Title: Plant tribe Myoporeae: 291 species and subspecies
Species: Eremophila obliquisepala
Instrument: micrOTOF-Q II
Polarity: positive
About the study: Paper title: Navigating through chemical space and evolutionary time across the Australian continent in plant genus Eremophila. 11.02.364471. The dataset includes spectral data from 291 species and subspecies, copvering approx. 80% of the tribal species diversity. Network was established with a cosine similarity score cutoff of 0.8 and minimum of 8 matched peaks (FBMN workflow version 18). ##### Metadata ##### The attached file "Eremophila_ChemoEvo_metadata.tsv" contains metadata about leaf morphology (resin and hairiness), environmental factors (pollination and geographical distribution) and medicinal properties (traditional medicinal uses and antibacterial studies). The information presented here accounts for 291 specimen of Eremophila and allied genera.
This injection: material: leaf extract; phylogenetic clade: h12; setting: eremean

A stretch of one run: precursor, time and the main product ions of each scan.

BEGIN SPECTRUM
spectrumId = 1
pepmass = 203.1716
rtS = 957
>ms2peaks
67.055;17
81.071;18
91.052;40
93.066;24
95.085;20
105.069;100
107.082;24
109.103;11
119.087;29
121.101;15
131.086;21
133.099;35
145.103;11
147.117;63
END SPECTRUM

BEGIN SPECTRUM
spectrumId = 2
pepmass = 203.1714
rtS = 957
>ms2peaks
67.055;12
79.056;10
81.069;12
91.054;37
93.072;20
95.085;19
105.069;100
107.082;17
119.085;41
131.089;9
133.099;22
145.097;10
147.118;57
161.130;14
END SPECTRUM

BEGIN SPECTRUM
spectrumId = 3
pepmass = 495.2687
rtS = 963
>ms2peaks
83.107;5
105.070;5
137.069;6
145.027;11
163.043;6
177.054;100
178.061;15
184.070;10
195.080;5
219.136;6
END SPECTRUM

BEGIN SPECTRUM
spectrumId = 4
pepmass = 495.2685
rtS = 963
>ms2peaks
89.060;7
105.067;5
131.080;5
145.032;8
177.055;100
178.058;16
184.071;11
195.068;5
256.234;4
END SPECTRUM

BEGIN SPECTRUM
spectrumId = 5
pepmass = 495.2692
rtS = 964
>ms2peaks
95.090;3
100.900;3
131.084;4
145.029;11
157.105;3
177.055;100
178.060;14
184.073;8
195.065;7
272.240;3
363.151;4
END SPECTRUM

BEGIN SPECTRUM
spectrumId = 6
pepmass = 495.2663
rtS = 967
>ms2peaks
143.086;5
145.029;14
145.101;3
147.116;3
149.059;4
177.056;100
178.058;18
184.071;9
185.133;4
195.061;4
199.142;3
209.151;3
223.188;4
255.212;5
END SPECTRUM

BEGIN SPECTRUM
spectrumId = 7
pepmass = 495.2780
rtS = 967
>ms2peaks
93.075;4
99.043;4
104.109;6
145.027;8
177.055;100
177.129;4
178.056;14
179.069;4
184.073;10
195.074;10
199.163;3
232.264;4
237.174;3
283.198;4
END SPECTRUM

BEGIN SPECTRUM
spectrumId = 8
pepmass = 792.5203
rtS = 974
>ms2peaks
127.112;17
255.206;36
273.220;40
283.209;14
301.216;100
302.218;33
319.228;87
320.240;15
619.443;30
620.439;18
637.442;18
638.461;14
655.442;14
656.460;14
END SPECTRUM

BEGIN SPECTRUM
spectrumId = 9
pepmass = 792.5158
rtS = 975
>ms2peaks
127.110;8
255.210;18
256.212;7
273.220;28
301.215;100
302.217;24
317.224;7
319.227;45
601.409;11
619.425;23
620.437;13
637.440;22
655.436;11
655.486;11
END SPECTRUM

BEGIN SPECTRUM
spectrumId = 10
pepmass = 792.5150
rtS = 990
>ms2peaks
127.108;28
255.223;13
273.216;45
283.214;16
301.218;100
302.223;26
319.231;59
320.225;18
619.437;28
620.432;20
637.447;32
638.449;19
655.454;28
655.555;14
END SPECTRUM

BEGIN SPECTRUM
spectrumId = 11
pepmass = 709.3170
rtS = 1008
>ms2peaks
109.096;6
127.111;12
143.099;6
239.164;6
273.225;6
300.221;6
301.212;10
302.277;6
315.193;6
382.232;6
391.100;100
392.105;15
409.276;7
709.318;75
END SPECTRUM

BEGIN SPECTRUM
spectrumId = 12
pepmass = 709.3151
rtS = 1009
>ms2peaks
160.140;4
283.203;4
301.220;5
317.206;5
323.354;5
390.715;4
391.100;100
392.107;24
393.106;4
484.857;5
691.299;5
691.370;6
692.459;5
709.319;77
END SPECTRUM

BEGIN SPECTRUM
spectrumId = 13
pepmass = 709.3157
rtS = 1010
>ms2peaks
119.097;5
145.096;10
273.221;5
299.199;5
301.223;13
313.174;7
317.207;5
391.101;100
392.095;10
663.333;6
664.385;5
691.317;9
707.335;5
709.317;74
END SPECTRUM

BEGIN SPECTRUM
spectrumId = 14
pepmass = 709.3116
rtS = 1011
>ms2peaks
199.142;5
255.199;4
273.225;7
301.216;6
301.260;5
302.214;5
375.052;4
391.100;100
392.108;19
393.104;8
451.272;4
691.305;5
692.310;3
693.419;3
END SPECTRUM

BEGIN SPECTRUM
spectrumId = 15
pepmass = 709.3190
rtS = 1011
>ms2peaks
255.272;6
275.246;7
301.218;12
302.217;5
317.264;6
373.093;6
391.105;100
392.103;20
392.174;6
393.108;6
627.305;6
691.314;7
692.315;7
709.318;79
END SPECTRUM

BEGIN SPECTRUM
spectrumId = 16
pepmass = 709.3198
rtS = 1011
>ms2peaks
81.074;6
127.116;6
301.218;17
317.209;5
391.102;100
392.106;16
650.506;6
691.317;10
709.321;87
END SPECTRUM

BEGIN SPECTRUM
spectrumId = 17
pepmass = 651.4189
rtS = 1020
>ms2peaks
189.091;16
255.211;20
273.221;20
283.201;17
297.185;56
298.180;17
299.202;13
301.219;64
302.219;21
315.196;100
316.200;18
615.404;14
633.422;48
634.419;22
END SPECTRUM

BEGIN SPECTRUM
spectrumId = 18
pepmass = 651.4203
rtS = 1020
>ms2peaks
161.126;10
245.158;12
255.211;18
273.226;25
297.186;58
298.193;19
301.211;44
315.194;100
316.197;19
317.203;10
333.209;10
615.396;23
633.417;41
634.409;30
END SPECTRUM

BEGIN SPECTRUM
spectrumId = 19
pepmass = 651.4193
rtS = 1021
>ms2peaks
127.110;16
245.150;12
255.215;18
273.224;21
283.211;23
287.233;12
297.186;70
298.189;23
301.216;68
315.197;100
316.199;22
615.406;18
633.407;63
634.417;30
END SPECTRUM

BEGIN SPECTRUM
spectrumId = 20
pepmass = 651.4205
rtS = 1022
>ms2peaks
127.110;18
161.130;13
255.205;12
273.220;22
283.207;10
297.186;58
298.190;25
301.219;52
302.218;18
315.194;100
316.198;29
615.405;13
633.415;64
634.416;25
END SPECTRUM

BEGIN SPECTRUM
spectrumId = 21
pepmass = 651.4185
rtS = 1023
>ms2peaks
189.090;17
255.216;18
273.222;15
283.205;17
297.185;60
298.188;26
301.216;77
302.222;14
315.192;100
316.198;23
615.381;16
616.401;16
633.412;65
634.426;44
END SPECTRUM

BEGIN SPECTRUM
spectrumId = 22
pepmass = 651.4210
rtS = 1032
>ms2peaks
127.111;28
159.111;16
255.215;24
273.219;26
283.206;17
297.183;90
298.186;16
299.202;19
301.218;67
302.227;26
315.196;100
316.193;39
633.409;61
634.414;20
END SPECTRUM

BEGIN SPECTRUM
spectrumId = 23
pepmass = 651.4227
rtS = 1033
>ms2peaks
127.111;18
189.092;17
189.116;16
255.215;32
273.222;27
283.206;16
297.185;73
301.216;73
302.218;27
315.196;100
316.198;22
319.226;18
633.417;62
634.414;36
END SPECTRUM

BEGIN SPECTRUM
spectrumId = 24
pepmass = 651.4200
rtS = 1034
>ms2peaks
127.111;19
189.093;15
255.211;14
273.223;12
283.206;12
297.189;52
298.191;16
301.218;71
302.217;19
315.197;100
316.201;18
616.403;14
633.417;48
634.425;33
END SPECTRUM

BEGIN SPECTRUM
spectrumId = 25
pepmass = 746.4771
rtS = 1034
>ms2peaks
297.188;32
299.199;16
301.215;65
302.223;22
315.192;43
317.209;16
319.218;20
333.208;14
615.415;16
633.418;100
634.422;51
635.435;13
651.420;19
652.423;14
END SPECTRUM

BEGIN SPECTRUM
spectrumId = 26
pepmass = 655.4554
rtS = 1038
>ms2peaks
127.112;24
145.107;10
193.139;9
233.151;9
255.211;36
273.218;43
275.233;13
299.184;9
301.215;100
302.219;15
319.228;18
319.264;15
320.224;10
655.461;10
END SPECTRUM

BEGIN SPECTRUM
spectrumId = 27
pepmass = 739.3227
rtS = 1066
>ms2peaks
201.164;5
327.251;6
360.964;6
361.092;20
362.104;6
365.285;5
391.392;21
604.068;7
661.325;6
679.314;100
680.313;41
681.324;8
681.415;5
END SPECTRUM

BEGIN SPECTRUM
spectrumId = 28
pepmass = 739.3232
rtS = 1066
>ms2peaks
275.249;6
325.199;7
335.256;5
361.091;26
625.329;7
661.308;6
678.294;6
679.306;100
680.303;36
681.338;5
END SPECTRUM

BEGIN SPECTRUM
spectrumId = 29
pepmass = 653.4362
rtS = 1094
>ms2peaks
131.083;14
145.100;12
245.153;20
255.208;24
273.225;14
299.205;16
301.218;49
317.210;100
318.218;18
319.225;21
617.427;20
635.434;73
636.428;34
637.440;12
END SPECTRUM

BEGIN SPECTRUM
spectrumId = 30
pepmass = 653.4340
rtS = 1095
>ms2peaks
199.150;13
255.206;31
273.220;25
283.201;15
301.214;79
302.219;15
317.212;100
318.224;15
319.227;20
335.219;16
617.420;19
635.430;77
636.429;45
637.439;16
END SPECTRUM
